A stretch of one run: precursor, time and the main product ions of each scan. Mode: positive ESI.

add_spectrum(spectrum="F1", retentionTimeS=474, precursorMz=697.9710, peakList=[(115.082,0.199),(117.097,1.000),(131.076,0.171),(157.128,0.174),(175.137,0.600),(186.129,0.167),(233.179,0.336),(255.159,0.159),(331.213,0.174),(391.192,0.235),(505.334,0.166),(507.273,0.165),(623.364,0.216),(671.951,0.212),(681.415,0.176),(694.463,0.910),(694.970,0.367),(695.467,0.213)])

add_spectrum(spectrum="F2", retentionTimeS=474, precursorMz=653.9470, peakList=[(99.087,0.245),(103.046,0.221),(108.093,0.279),(115.082,0.173),(117.097,1.000),(131.076,0.485),(157.124,0.346),(175.136,0.620),(233.175,0.363),(361.176,0.179),(419.225,0.310),(535.314,0.219),(620.422,0.290),(627.426,0.275),(627.923,0.275),(650.426,0.192),(651.383,0.211),(651.421,0.199)])

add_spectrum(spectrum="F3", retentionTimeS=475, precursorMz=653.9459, peakList=[(99.087,0.269),(103.045,0.283),(117.097,1.000),(131.076,0.349),(157.129,0.319),(175.137,0.944),(186.131,0.266),(233.178,0.375),(313.200,0.282),(361.182,0.327),(389.253,0.324),(419.225,0.312),(447.301,0.266),(477.270,0.314),(620.416,0.264),(620.916,0.256),(627.423,0.380),(651.394,0.465)])

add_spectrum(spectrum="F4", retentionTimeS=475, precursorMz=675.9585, peakList=[(99.085,0.289),(115.082,0.353),(117.096,1.000),(157.109,0.331),(157.127,0.407),(165.091,0.310),(175.138,0.975),(186.131,0.344),(233.175,0.473),(389.251,0.284),(405.215,0.452),(463.250,0.390),(521.294,0.385),(579.339,0.324),(637.379,0.346),(649.941,0.316),(672.452,0.666),(672.952,0.305)])

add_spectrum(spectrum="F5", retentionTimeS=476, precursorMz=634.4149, peakList=[(87.050,0.020),(99.086,0.019),(103.045,0.017),(108.091,0.030),(117.097,0.060),(131.077,0.014),(175.136,0.034),(233.179,0.018),(313.201,0.016),(389.254,0.016),(433.242,0.021),(491.283,0.015),(549.328,0.014),(598.403,0.018),(598.902,0.022),(605.914,0.023),(607.368,0.014),(634.412,1.000)])

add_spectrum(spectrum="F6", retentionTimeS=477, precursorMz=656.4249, peakList=[(99.087,0.011),(103.045,0.020),(117.096,0.037),(157.108,0.014),(175.137,0.033),(233.179,0.015),(255.162,0.010),(313.204,0.016),(361.186,0.016),(389.252,0.013),(419.221,0.012),(477.267,0.017),(535.313,0.014),(593.356,0.016),(627.424,0.019),(627.921,0.013),(651.391,0.020),(656.423,1.000)])

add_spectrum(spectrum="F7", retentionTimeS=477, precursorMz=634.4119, peakList=[(87.049,0.010),(103.045,0.020),(108.091,0.010),(115.079,0.011),(117.096,0.035),(157.128,0.014),(175.137,0.024),(233.180,0.018),(317.162,0.011),(375.200,0.016),(389.250,0.011),(433.245,0.019),(491.287,0.011),(549.323,0.014),(605.412,0.021),(605.911,0.013),(607.368,0.016),(634.411,1.000)])

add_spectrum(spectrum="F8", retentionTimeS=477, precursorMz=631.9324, peakList=[(99.085,0.260),(103.045,0.460),(108.091,0.230),(117.097,0.942),(157.126,0.339),(161.085,0.294),(175.136,1.000),(233.180,0.414),(313.201,0.360),(317.159,0.224),(353.232,0.222),(375.204,0.709),(389.248,0.229),(433.245,0.413),(605.404,0.494),(605.914,0.314),(607.364,0.325),(628.404,0.229)])

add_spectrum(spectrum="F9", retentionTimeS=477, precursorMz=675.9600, peakList=[(87.049,0.245),(117.097,0.639),(157.106,0.303),(157.128,0.456),(175.137,0.509),(233.175,0.331),(313.203,0.200),(331.214,0.207),(389.251,0.227),(405.214,0.408),(463.258,0.324),(521.291,0.216),(579.345,0.241),(649.435,0.249),(649.939,0.253),(672.449,1.000),(672.946,0.465),(673.457,0.221)])

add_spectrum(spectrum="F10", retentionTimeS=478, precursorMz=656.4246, peakList=[(99.086,0.016),(103.044,0.021),(117.096,0.038),(157.126,0.014),(175.137,0.031),(233.178,0.016),(313.200,0.014),(361.185,0.018),(389.258,0.018),(419.227,0.021),(447.299,0.017),(477.266,0.014),(535.311,0.017),(593.348,0.023),(627.416,0.020),(627.928,0.024),(651.391,0.025),(656.424,1.000)])

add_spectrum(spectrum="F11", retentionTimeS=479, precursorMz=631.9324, peakList=[(87.051,0.209),(103.044,0.569),(117.097,1.000),(133.091,0.205),(157.126,0.232),(175.137,0.597),(186.132,0.234),(233.178,0.209),(313.200,0.249),(331.214,0.218),(375.201,0.330),(389.253,0.273),(433.245,0.354),(491.280,0.398),(549.326,0.282),(605.404,0.347),(607.368,0.312),(628.418,0.334)])

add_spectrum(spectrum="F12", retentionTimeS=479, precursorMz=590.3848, peakList=[(103.083,0.026),(117.096,0.051),(131.077,0.068),(175.138,0.033),(277.220,0.024),(313.198,0.029),(389.255,0.042),(403.231,0.026),(411.365,0.051),(505.326,0.022),(532.688,0.031),(554.372,0.435),(554.878,0.340),(555.379,0.105),(555.881,0.044),(569.320,0.029),(587.427,0.024),(590.385,1.000)])

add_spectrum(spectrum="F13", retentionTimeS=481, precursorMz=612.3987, peakList=[(87.050,0.012),(108.090,0.012),(115.081,0.017),(117.060,0.014),(117.095,0.069),(131.073,0.013),(157.128,0.019),(175.136,0.024),(233.179,0.012),(279.235,0.014),(389.213,0.020),(447.262,0.023),(563.347,0.019),(576.391,0.013),(576.881,0.019),(583.394,0.061),(583.896,0.022),(612.398,1.000)])

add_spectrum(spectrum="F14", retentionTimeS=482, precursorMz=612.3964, peakList=[(117.061,0.014),(117.096,0.041),(131.074,0.013),(175.137,0.024),(233.182,0.010),(255.157,0.013),(279.236,0.014),(389.213,0.020),(389.249,0.012),(447.263,0.020),(447.302,0.016),(505.299,0.019),(563.337,0.012),(576.388,0.016),(583.396,0.044),(583.895,0.021),(584.402,0.018),(612.396,1.000)])

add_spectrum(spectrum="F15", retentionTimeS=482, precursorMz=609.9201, peakList=[(87.051,0.259),(99.086,0.355),(117.060,0.680),(117.096,0.676),(175.138,0.828),(233.177,0.402),(279.235,0.309),(389.221,0.322),(389.248,0.339),(447.257,0.309),(447.291,0.333),(505.306,0.582),(583.396,1.000),(583.896,0.717),(584.398,0.404),(606.410,0.283),(607.050,0.359),(607.400,0.233)])

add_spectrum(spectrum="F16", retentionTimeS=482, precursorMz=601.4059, peakList=[(117.059,0.185),(117.098,0.139),(175.137,0.189),(319.194,0.108),(325.216,0.089),(331.213,0.072),(337.208,1.000),(338.206,0.170),(355.218,0.086),(371.235,0.083),(389.216,0.134),(447.253,0.160),(447.296,0.104),(505.296,0.149),(563.345,0.133),(598.373,0.086),(599.375,0.098),(599.429,0.100)])

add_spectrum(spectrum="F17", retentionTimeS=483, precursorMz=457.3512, peakList=[(109.106,0.056),(149.102,0.074),(163.114,0.055),(165.095,0.533),(166.099,0.093),(191.111,0.067),(205.123,0.100),(231.138,0.064),(337.205,0.063),(419.124,0.058),(457.350,1.000)])

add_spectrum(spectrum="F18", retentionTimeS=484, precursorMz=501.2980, peakList=[(481.334,0.024),(498.359,0.032),(499.341,1.000),(501.299,0.258)])

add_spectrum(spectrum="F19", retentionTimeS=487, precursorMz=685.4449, peakList=[(87.052,0.015),(99.085,0.013),(103.045,0.016),(117.097,0.062),(157.109,0.015),(157.126,0.017),(175.138,0.031),(186.127,0.022),(233.177,0.021),(361.187,0.014),(389.250,0.020),(419.229,0.025),(477.267,0.015),(535.309,0.018),(593.352,0.023),(651.395,0.021),(656.444,0.016),(685.444,1.000)])

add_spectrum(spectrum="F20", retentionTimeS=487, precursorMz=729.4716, peakList=[(99.086,0.020),(103.045,0.022),(117.096,0.083),(133.091,0.022),(157.110,0.020),(158.081,0.020),(175.137,0.070),(186.129,0.027),(233.178,0.026),(235.121,0.019),(333.155,0.021),(389.253,0.035),(391.197,0.019),(447.297,0.029),(449.240,0.019),(623.361,0.028),(681.406,0.025),(729.471,1.000)])

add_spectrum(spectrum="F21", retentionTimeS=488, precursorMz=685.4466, peakList=[(103.043,0.012),(117.097,0.050),(157.108,0.011),(157.125,0.012),(175.139,0.035),(186.128,0.024),(233.178,0.017),(313.203,0.016),(361.186,0.019),(389.253,0.021),(419.229,0.022),(447.296,0.018),(477.269,0.019),(535.313,0.021),(593.350,0.024),(651.394,0.022),(656.441,0.014),(685.446,1.000)])

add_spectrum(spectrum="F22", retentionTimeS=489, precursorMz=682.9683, peakList=[(99.086,0.306),(103.045,0.272),(117.097,1.000),(147.071,0.273),(157.108,0.289),(157.125,0.287),(175.137,0.726),(186.129,0.308),(233.179,0.256),(361.185,0.216),(389.251,0.246),(419.229,0.332),(447.299,0.226),(477.271,0.333),(535.308,0.239),(593.353,0.355),(651.393,0.375),(679.453,0.337)])

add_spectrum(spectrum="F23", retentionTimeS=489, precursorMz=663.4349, peakList=[(87.051,0.017),(103.044,0.017),(117.095,0.035),(157.110,0.016),(161.085,0.014),(175.136,0.039),(233.178,0.018),(313.203,0.013),(375.206,0.012),(389.256,0.016),(433.246,0.020),(491.283,0.022),(549.327,0.015),(607.372,0.027),(634.431,0.019),(634.929,0.014),(661.458,0.014),(663.432,1.000)])

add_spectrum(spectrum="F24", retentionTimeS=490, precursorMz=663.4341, peakList=[(103.044,0.018),(115.081,0.015),(117.096,0.044),(157.110,0.015),(157.127,0.011),(175.139,0.031),(233.179,0.014),(313.200,0.018),(331.216,0.013),(375.203,0.020),(389.256,0.017),(433.242,0.015),(447.295,0.016),(491.279,0.022),(549.326,0.025),(607.373,0.024),(634.427,0.015),(663.434,1.000)])

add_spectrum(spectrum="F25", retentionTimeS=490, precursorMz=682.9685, peakList=[(103.045,0.308),(117.097,1.000),(147.071,0.251),(157.111,0.277),(157.125,0.307),(175.138,0.664),(205.112,0.256),(233.178,0.404),(313.205,0.358),(361.184,0.250),(389.255,0.387),(419.228,0.295),(477.271,0.295),(535.319,0.319),(593.352,0.374),(656.449,0.258),(679.459,0.863),(679.963,0.359)])

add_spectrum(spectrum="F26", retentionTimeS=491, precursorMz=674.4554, peakList=[(99.086,0.138),(103.044,0.293),(115.081,0.166),(117.096,0.774),(157.126,0.213),(175.140,0.457),(233.179,0.221),(361.185,0.219),(419.228,0.255),(477.274,0.318),(535.307,0.266),(593.350,0.289),(651.393,0.277),(652.397,0.183),(670.925,0.220),(671.419,1.000),(671.923,0.318),(672.425,0.221)])

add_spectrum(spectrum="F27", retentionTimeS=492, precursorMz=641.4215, peakList=[(87.049,0.018),(99.086,0.016),(108.092,0.027),(117.060,0.024),(117.095,0.049),(175.137,0.026),(233.176,0.015),(331.213,0.015),(389.219,0.021),(389.252,0.027),(447.267,0.026),(505.303,0.020),(581.381,0.025),(581.742,0.015),(605.404,0.015),(612.414,0.037),(612.911,0.029),(641.419,1.000)])

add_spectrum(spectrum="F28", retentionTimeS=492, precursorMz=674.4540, peakList=[(87.050,0.332),(103.044,0.243),(115.081,0.430),(117.097,0.840),(157.108,0.250),(175.137,0.309),(233.180,0.389),(361.190,0.234),(419.231,0.291),(463.290,0.243),(505.331,0.236),(593.345,0.211),(637.417,0.206),(651.401,0.281),(670.928,0.469),(671.425,1.000),(671.934,0.522),(672.455,0.231)])

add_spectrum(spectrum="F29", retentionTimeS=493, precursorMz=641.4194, peakList=[(117.060,0.018),(117.095,0.054),(175.138,0.027),(233.177,0.015),(313.201,0.019),(331.211,0.012),(371.213,0.012),(389.216,0.017),(389.244,0.020),(447.259,0.025),(447.291,0.014),(505.303,0.019),(563.345,0.024),(581.717,0.016),(612.415,0.031),(612.926,0.015),(621.395,0.015),(641.420,1.000)])

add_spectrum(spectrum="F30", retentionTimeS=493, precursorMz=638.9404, peakList=[(81.037,0.236),(117.061,0.452),(117.096,0.691),(175.138,1.000),(233.181,0.329),(291.225,0.261),(313.203,0.417),(331.210,0.268),(389.212,0.254),(389.254,0.298),(447.255,0.487),(505.301,0.359),(563.338,0.255),(581.379,0.209),(581.723,0.239),(612.412,0.618),(612.916,0.425),(635.436,0.310)])

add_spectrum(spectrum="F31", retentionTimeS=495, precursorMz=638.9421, peakList=[(108.093,0.303),(117.061,0.395),(117.097,1.000),(157.128,0.347),(175.139,0.713),(233.175,0.389),(331.217,0.306),(389.218,0.691),(389.250,0.546),(447.255,0.616),(447.290,0.334),(505.304,0.360),(563.339,0.359),(612.420,0.609),(612.912,0.556),(635.424,0.525),(635.740,0.332),(636.409,0.347)])

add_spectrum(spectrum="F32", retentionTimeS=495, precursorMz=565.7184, peakList=[(117.097,0.928),(131.076,0.288),(145.091,0.478),(177.118,0.343),(245.230,0.297),(255.163,0.294),(313.200,0.467),(331.212,0.291),(371.242,0.305),(389.251,1.000),(404.237,0.326),(433.262,0.427),(437.243,0.504),(447.293,0.691),(495.279,0.262),(549.338,0.363),(553.322,0.429),(563.373,0.354)])

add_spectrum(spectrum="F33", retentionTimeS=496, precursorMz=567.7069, peakList=[(117.095,0.166),(145.094,0.054),(175.136,0.074),(233.179,0.053),(313.205,0.097),(331.214,0.090),(389.249,0.147),(437.241,0.085),(447.291,0.078),(462.283,0.079),(491.301,0.059),(495.276,0.098),(520.325,0.071),(553.326,0.080),(565.357,0.070),(565.441,0.064),(565.694,0.095),(567.704,1.000)])

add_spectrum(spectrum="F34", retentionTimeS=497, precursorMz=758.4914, peakList=[(99.087,0.021),(117.096,0.055),(157.109,0.026),(157.128,0.029),(158.079,0.021),(175.137,0.061),(186.130,0.030),(233.179,0.020),(331.213,0.019),(389.253,0.037),(391.196,0.019),(447.298,0.028),(505.337,0.019),(507.282,0.026),(565.317,0.020),(681.403,0.023),(739.441,0.038),(758.492,1.000)])

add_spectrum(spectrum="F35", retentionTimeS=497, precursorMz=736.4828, peakList=[(99.086,0.017),(117.096,0.081),(133.093,0.025),(157.127,0.029),(175.137,0.058),(186.130,0.024),(233.179,0.029),(313.204,0.021),(347.169,0.017),(371.243,0.017),(389.250,0.021),(405.211,0.034),(447.297,0.031),(505.340,0.021),(579.343,0.022),(637.377,0.022),(695.422,0.023),(736.480,1.000)])

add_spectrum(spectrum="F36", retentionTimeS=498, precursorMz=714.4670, peakList=[(99.083,0.015),(103.044,0.015),(108.091,0.018),(117.096,0.050),(157.109,0.018),(157.127,0.019),(175.138,0.044),(186.128,0.019),(233.181,0.029),(361.187,0.021),(389.253,0.028),(419.229,0.020),(447.296,0.029),(477.267,0.020),(535.315,0.021),(651.393,0.016),(709.432,0.018),(714.466,1.000)])

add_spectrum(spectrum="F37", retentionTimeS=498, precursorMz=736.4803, peakList=[(99.086,0.020),(117.096,0.067),(133.092,0.018),(157.109,0.037),(157.125,0.024),(175.137,0.045),(186.128,0.027),(233.180,0.036),(313.202,0.020),(389.255,0.033),(405.212,0.029),(447.295,0.019),(463.251,0.019),(505.341,0.018),(579.337,0.019),(637.379,0.031),(695.421,0.023),(736.479,1.000)])

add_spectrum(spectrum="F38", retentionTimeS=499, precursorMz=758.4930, peakList=[(99.085,0.023),(103.047,0.019),(117.096,0.074),(157.108,0.030),(157.127,0.026),(175.137,0.086),(186.129,0.031),(233.180,0.030),(313.203,0.024),(331.215,0.021),(389.256,0.032),(391.194,0.024),(507.277,0.024),(563.381,0.019),(623.368,0.032),(681.402,0.030),(739.452,0.031),(758.492,1.000)])

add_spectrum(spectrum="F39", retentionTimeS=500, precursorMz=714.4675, peakList=[(103.046,0.017),(117.096,0.059),(147.070,0.015),(157.109,0.021),(157.126,0.017),(175.139,0.047),(186.129,0.029),(233.181,0.015),(255.163,0.014),(389.254,0.030),(419.228,0.023),(447.294,0.021),(477.268,0.018),(535.313,0.017),(593.349,0.018),(651.395,0.023),(709.435,0.027),(714.467,1.000)])

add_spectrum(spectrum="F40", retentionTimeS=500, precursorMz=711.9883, peakList=[(87.051,0.276),(103.043,0.307),(115.081,0.420),(117.096,1.000),(175.138,0.959),(186.128,0.369),(215.152,0.276),(233.178,0.602),(313.199,0.276),(361.185,0.314),(389.252,0.343),(419.229,0.351),(447.293,0.302),(477.268,0.306),(535.310,0.275),(593.354,0.308),(651.393,0.404),(709.440,0.538)])

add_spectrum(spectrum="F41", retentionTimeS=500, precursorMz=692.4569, peakList=[(99.086,0.014),(103.044,0.017),(117.096,0.049),(157.107,0.019),(175.137,0.045),(186.130,0.016),(233.178,0.028),(313.203,0.015),(375.201,0.014),(389.254,0.024),(433.245,0.026),(447.297,0.019),(491.283,0.016),(505.337,0.017),(549.326,0.021),(607.373,0.019),(665.405,0.022),(692.455,1.000)])

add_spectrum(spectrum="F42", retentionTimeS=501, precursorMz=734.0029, peakList=[(99.086,0.252),(103.045,0.216),(115.081,0.206),(117.096,0.725),(157.127,0.322),(175.138,0.639),(186.129,0.173),(233.179,0.363),(313.203,0.225),(331.212,0.162),(389.254,0.186),(505.332,0.142),(579.340,0.165),(637.392,0.212),(695.425,0.174),(729.994,0.249),(730.492,1.000),(730.993,0.455)])

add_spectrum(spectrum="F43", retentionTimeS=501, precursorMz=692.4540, peakList=[(103.045,0.016),(117.096,0.052),(157.109,0.016),(157.126,0.017),(175.137,0.042),(186.128,0.027),(233.179,0.018),(313.201,0.018),(375.203,0.026),(389.254,0.030),(433.241,0.020),(447.297,0.018),(491.287,0.024),(549.324,0.018),(607.368,0.016),(663.451,0.016),(665.411,0.022),(692.452,1.000)])

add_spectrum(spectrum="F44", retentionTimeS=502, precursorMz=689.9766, peakList=[(99.087,0.211),(103.044,0.571),(117.096,1.000),(157.109,0.271),(175.137,0.896),(186.129,0.244),(233.179,0.239),(313.199,0.287),(331.214,0.210),(375.201,0.320),(389.253,0.286),(433.242,0.347),(447.294,0.463),(491.287,0.420),(549.327,0.273),(607.364,0.316),(663.461,0.220),(665.406,0.308)])

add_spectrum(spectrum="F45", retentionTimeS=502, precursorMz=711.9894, peakList=[(103.044,0.328),(117.095,1.000),(157.109,0.343),(157.125,0.304),(175.138,0.652),(186.129,0.451),(233.179,0.331),(361.186,0.339),(389.253,0.373),(477.269,0.335),(505.334,0.294),(535.312,0.406),(593.354,0.294),(708.482,0.946),(708.790,0.431),(708.985,0.487),(709.127,0.786),(709.463,0.599)])

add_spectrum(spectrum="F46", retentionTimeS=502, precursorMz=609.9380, peakList=[(87.048,0.196),(99.084,0.205),(117.097,0.920),(157.109,0.192),(175.138,0.787),(186.129,0.220),(233.178,0.330),(313.202,0.296),(331.211,0.393),(369.354,0.570),(389.255,0.824),(447.293,1.000),(505.334,0.706),(563.371,0.364),(606.385,0.601),(606.727,0.537),(607.046,0.242),(607.400,0.362)])

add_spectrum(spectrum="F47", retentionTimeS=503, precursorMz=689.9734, peakList=[(99.085,0.461),(103.046,0.330),(115.080,0.343),(117.096,0.977),(157.106,0.421),(175.137,1.000),(186.130,0.262),(233.177,0.363),(313.200,0.375),(375.201,0.385),(389.255,0.392),(433.242,0.430),(447.294,0.362),(491.281,0.396),(549.326,0.291),(607.372,0.309),(665.407,0.339),(686.464,0.635)])

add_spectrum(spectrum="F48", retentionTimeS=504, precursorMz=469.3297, peakList=[(187.041,1.000),(188.046,0.060),(205.052,0.053),(469.327,0.245)])

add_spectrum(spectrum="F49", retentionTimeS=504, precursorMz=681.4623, peakList=[(87.049,0.122),(99.087,0.176),(103.046,0.282),(117.097,0.497),(157.124,0.112),(175.138,0.380),(375.201,0.201),(433.241,0.216),(447.294,0.160),(485.365,0.172),(491.286,0.133),(607.372,0.155),(665.412,0.202),(677.927,0.158),(678.435,0.504),(678.934,0.124),(679.443,1.000),(679.774,0.840)])

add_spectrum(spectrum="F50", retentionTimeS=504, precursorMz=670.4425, peakList=[(89.066,0.017),(99.087,0.021),(117.097,0.051),(157.109,0.029),(175.138,0.044),(331.175,0.017),(371.244,0.015),(389.218,0.025),(389.256,0.019),(447.263,0.020),(447.291,0.025),(505.298,0.024),(505.337,0.021),(563.339,0.023),(621.384,0.029),(641.446,0.037),(641.943,0.017),(670.441,1.000)])

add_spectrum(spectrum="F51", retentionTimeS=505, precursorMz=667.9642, peakList=[(99.086,0.300),(117.060,0.403),(117.097,1.000),(133.092,0.279),(157.126,0.289),(175.139,0.844),(186.128,0.415),(233.178,0.410),(389.217,0.523),(447.295,0.271),(505.311,0.378),(621.382,0.464),(641.439,0.388),(641.944,0.388),(664.440,0.272),(664.767,0.892),(665.097,0.927),(665.434,0.569)])

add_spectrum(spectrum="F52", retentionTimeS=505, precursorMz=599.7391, peakList=[(89.067,0.351),(99.085,0.229),(115.080,0.323),(117.096,1.000),(175.140,0.295),(177.116,0.399),(233.178,0.230),(313.200,0.333),(331.211,0.482),(371.250,0.203),(389.256,0.578),(447.296,0.521),(481.266,0.250),(505.337,0.424),(539.306,0.289),(563.379,0.418),(571.360,0.245),(597.348,0.332)])

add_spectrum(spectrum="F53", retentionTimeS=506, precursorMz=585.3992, peakList=[(117.097,0.864),(133.093,0.913),(144.084,0.471),(175.138,0.711),(177.118,0.386),(233.179,0.454),(313.202,0.431),(331.214,0.650),(371.240,0.586),(389.255,1.000),(429.291,0.374),(433.766,0.376),(437.238,0.730),(447.294,0.756),(462.281,0.379),(505.335,0.798),(582.379,0.374),(583.397,0.464)])

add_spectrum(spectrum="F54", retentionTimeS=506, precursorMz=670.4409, peakList=[(99.087,0.020),(117.058,0.017),(117.096,0.051),(157.111,0.020),(157.126,0.015),(175.138,0.022),(186.129,0.023),(233.179,0.017),(331.177,0.021),(389.221,0.027),(389.254,0.037),(447.263,0.033),(505.305,0.024),(563.344,0.023),(621.387,0.023),(641.439,0.030),(641.938,0.027),(670.442,1.000)])

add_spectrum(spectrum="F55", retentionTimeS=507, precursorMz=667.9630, peakList=[(117.060,0.345),(117.097,0.617),(157.109,0.232),(175.137,0.500),(233.179,0.216),(389.216,0.281),(389.251,0.224),(447.264,0.242),(505.301,0.263),(563.347,0.226),(621.386,0.257),(641.439,0.389),(641.944,0.247),(664.454,0.310),(664.766,0.779),(665.101,1.000),(665.439,0.766),(665.769,0.324)])

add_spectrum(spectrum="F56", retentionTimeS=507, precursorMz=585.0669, peakList=[(99.086,0.372),(115.083,0.305),(117.096,0.955),(133.091,0.467),(175.138,0.626),(313.202,0.725),(331.209,0.546),(371.243,0.305),(389.255,1.000),(433.270,0.329),(437.241,0.389),(447.297,0.934),(462.282,0.409),(491.807,0.361),(495.272,0.407),(505.336,0.656),(553.321,0.514),(563.375,0.450)])

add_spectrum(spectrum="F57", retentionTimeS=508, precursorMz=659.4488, peakList=[(87.050,0.412),(99.086,0.405),(115.082,0.265),(117.061,0.437),(117.096,1.000),(133.089,0.227),(157.127,0.258),(175.137,0.560),(233.181,0.390),(389.219,0.503),(389.255,0.312),(447.256,0.396),(447.293,0.233),(505.299,0.623),(563.346,0.380),(605.409,0.221),(621.402,0.302),(659.448,0.276)])

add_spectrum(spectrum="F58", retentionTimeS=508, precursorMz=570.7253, peakList=[(117.097,1.000),(133.092,0.884),(175.139,0.627),(255.159,0.615),(313.204,0.794),(387.239,0.367),(389.251,0.970),(393.217,0.958),(411.250,0.499),(440.766,0.331),(447.293,0.973),(448.298,0.367),(451.260,0.415),(469.296,0.370),(505.336,0.657),(509.295,0.358),(567.344,0.689),(568.336,0.373)])

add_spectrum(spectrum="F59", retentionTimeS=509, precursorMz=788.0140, peakList=[(99.086,0.031),(115.082,0.037),(117.096,0.094),(157.110,0.037),(157.127,0.039),(158.080,0.028),(175.137,0.074),(186.130,0.036),(233.181,0.049),(389.255,0.037),(391.195,0.033),(447.297,0.053),(449.236,0.034),(505.337,0.039),(623.365,0.040),(681.403,0.040),(739.446,0.049),(788.016,1.000)])

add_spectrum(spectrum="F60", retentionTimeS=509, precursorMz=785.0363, peakList=[(99.086,0.342),(115.082,0.226),(117.096,1.000),(157.109,0.325),(157.127,0.321),(175.137,0.838),(186.129,0.252),(233.180,0.330),(313.201,0.239),(389.251,0.282),(447.295,0.319),(449.239,0.223),(623.362,0.222),(681.410,0.348),(739.445,0.238),(781.029,0.303),(781.528,0.818),(782.022,0.301)])

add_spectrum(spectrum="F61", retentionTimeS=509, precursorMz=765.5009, peakList=[(87.050,0.024),(99.085,0.026),(103.046,0.022),(117.096,0.093),(157.109,0.025),(157.128,0.029),(175.137,0.064),(186.129,0.043),(233.179,0.025),(331.213,0.022),(389.255,0.030),(447.293,0.042),(463.252,0.026),(579.343,0.022),(637.382,0.028),(695.419,0.029),(753.466,0.032),(765.500,1.000)])

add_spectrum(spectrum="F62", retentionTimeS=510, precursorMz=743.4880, peakList=[(103.045,0.022),(117.097,0.070),(157.109,0.032),(157.124,0.025),(175.137,0.041),(186.128,0.035),(233.179,0.035),(331.212,0.024),(389.253,0.042),(419.232,0.021),(447.298,0.031),(477.272,0.029),(505.334,0.025),(535.315,0.020),(593.353,0.027),(651.398,0.028),(709.435,0.029),(743.488,1.000)])

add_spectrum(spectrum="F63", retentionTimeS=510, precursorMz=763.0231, peakList=[(87.051,0.329),(99.086,0.485),(117.096,1.000),(157.109,0.338),(157.127,0.501),(175.137,0.998),(186.130,0.333),(233.179,0.562),(389.254,0.297),(405.212,0.307),(447.295,0.381),(463.257,0.248),(505.338,0.354),(521.293,0.292),(579.335,0.339),(637.378,0.434),(753.462,0.368),(759.516,0.297)])

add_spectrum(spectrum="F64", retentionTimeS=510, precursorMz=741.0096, peakList=[(99.087,0.245),(103.045,0.271),(115.082,0.312),(117.096,1.000),(157.109,0.251),(157.128,0.432),(175.138,0.913),(186.128,0.268),(233.179,0.508),(313.201,0.234),(331.213,0.238),(389.254,0.431),(447.294,0.383),(505.336,0.274),(593.348,0.271),(651.394,0.353),(709.435,0.225),(737.492,0.263)])

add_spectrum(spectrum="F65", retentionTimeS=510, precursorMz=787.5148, peakList=[(87.050,0.038),(99.086,0.044),(115.080,0.046),(117.097,0.127),(157.110,0.041),(175.137,0.108),(186.129,0.037),(233.177,0.071),(291.216,0.028),(313.202,0.029),(331.214,0.032),(389.251,0.038),(391.196,0.026),(447.297,0.055),(623.360,0.030),(681.405,0.031),(739.445,0.039),(787.514,1.000)])

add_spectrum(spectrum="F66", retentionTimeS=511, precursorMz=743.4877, peakList=[(87.050,0.020),(99.086,0.028),(103.045,0.025),(117.096,0.065),(157.125,0.024),(175.137,0.051),(186.129,0.035),(233.178,0.032),(313.203,0.024),(389.253,0.031),(447.293,0.035),(477.268,0.023),(505.334,0.025),(535.312,0.027),(593.349,0.034),(651.393,0.025),(709.433,0.033),(743.487,1.000)])

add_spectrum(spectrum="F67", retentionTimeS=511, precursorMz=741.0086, peakList=[(99.086,0.316),(103.044,0.217),(115.080,0.238),(117.096,1.000),(157.109,0.384),(157.124,0.356),(175.137,0.780),(186.129,0.419),(233.179,0.457),(313.202,0.205),(389.252,0.378),(419.229,0.228),(447.293,0.294),(505.333,0.288),(593.353,0.239),(651.397,0.241),(709.436,0.297),(737.494,0.249)])

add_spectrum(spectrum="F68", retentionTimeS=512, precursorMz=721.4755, peakList=[(99.086,0.033),(103.044,0.034),(117.096,0.071),(157.108,0.032),(157.127,0.030),(175.137,0.049),(186.127,0.034),(233.180,0.027),(375.201,0.022),(389.256,0.036),(433.243,0.022),(447.294,0.036),(491.282,0.020),(505.334,0.019),(549.323,0.030),(607.367,0.029),(665.409,0.041),(721.474,1.000)])

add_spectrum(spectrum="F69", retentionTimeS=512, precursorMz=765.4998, peakList=[(103.045,0.022),(115.081,0.037),(117.097,0.080),(157.106,0.027),(157.127,0.030),(175.137,0.069),(186.127,0.041),(233.180,0.031),(389.254,0.044),(405.211,0.027),(447.295,0.027),(505.335,0.026),(521.292,0.025),(579.336,0.023),(621.428,0.023),(637.379,0.033),(753.463,0.038),(765.499,1.000)])

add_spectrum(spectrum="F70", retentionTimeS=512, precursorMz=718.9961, peakList=[(103.045,0.352),(115.080,0.233),(117.096,1.000),(157.124,0.404),(161.087,0.239),(175.137,0.799),(186.127,0.444),(233.180,0.412),(313.200,0.247),(375.202,0.333),(389.255,0.361),(433.244,0.415),(447.297,0.416),(491.284,0.408),(549.324,0.346),(607.370,0.285),(665.408,0.307),(715.471,0.240)])

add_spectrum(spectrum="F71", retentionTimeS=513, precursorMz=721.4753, peakList=[(87.050,0.019),(115.080,0.019),(117.096,0.052),(157.109,0.027),(157.125,0.020),(175.138,0.050),(186.128,0.019),(233.179,0.028),(313.204,0.015),(375.200,0.025),(389.253,0.037),(433.243,0.033),(447.293,0.026),(491.283,0.020),(549.326,0.024),(607.363,0.022),(665.409,0.022),(721.472,1.000)])

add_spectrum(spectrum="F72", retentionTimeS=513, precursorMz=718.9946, peakList=[(103.044,0.358),(117.096,0.794),(157.108,0.332),(157.127,0.281),(175.137,1.000),(186.129,0.350),(233.177,0.323),(313.200,0.318),(375.204,0.291),(389.253,0.445),(433.241,0.333),(447.297,0.353),(491.284,0.243),(505.335,0.285),(549.328,0.336),(607.367,0.339),(665.408,0.362),(692.474,0.240)])

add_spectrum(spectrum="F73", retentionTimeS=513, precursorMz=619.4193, peakList=[(99.087,0.464),(108.092,0.289),(115.080,0.279),(117.096,1.000),(133.091,0.449),(157.127,0.318),(166.094,0.267),(175.136,0.778),(177.119,0.398),(313.202,0.376),(331.209,0.380),(389.253,0.553),(447.297,0.800),(462.264,0.308),(505.336,0.366),(539.304,0.356),(563.382,0.294),(616.395,0.282)])

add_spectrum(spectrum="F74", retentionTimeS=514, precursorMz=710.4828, peakList=[(99.086,0.371),(103.045,0.523),(115.080,0.473),(117.096,1.000),(133.090,0.310),(144.082,0.368),(175.139,0.820),(375.202,0.367),(389.247,0.303),(433.242,0.340),(491.280,0.308),(549.328,0.359),(607.368,0.344),(665.407,0.496),(706.949,0.312),(707.476,0.829),(707.982,0.618),(708.477,0.355)])

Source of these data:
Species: Mus musculus
Mass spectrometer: impact
Preparation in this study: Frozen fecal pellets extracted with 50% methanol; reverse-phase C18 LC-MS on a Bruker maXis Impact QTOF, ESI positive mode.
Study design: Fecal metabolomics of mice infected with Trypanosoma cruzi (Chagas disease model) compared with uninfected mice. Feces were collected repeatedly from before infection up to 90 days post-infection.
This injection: time: day 14 post-infection; latitude and longitude as deposited: 32.84 N, 117.26 W; treatment: uninfected control; infection phase: post; extract: 50% methanol; material: feces; health: healthy; method: LC-MS C18 positive ESI, maXis Impact
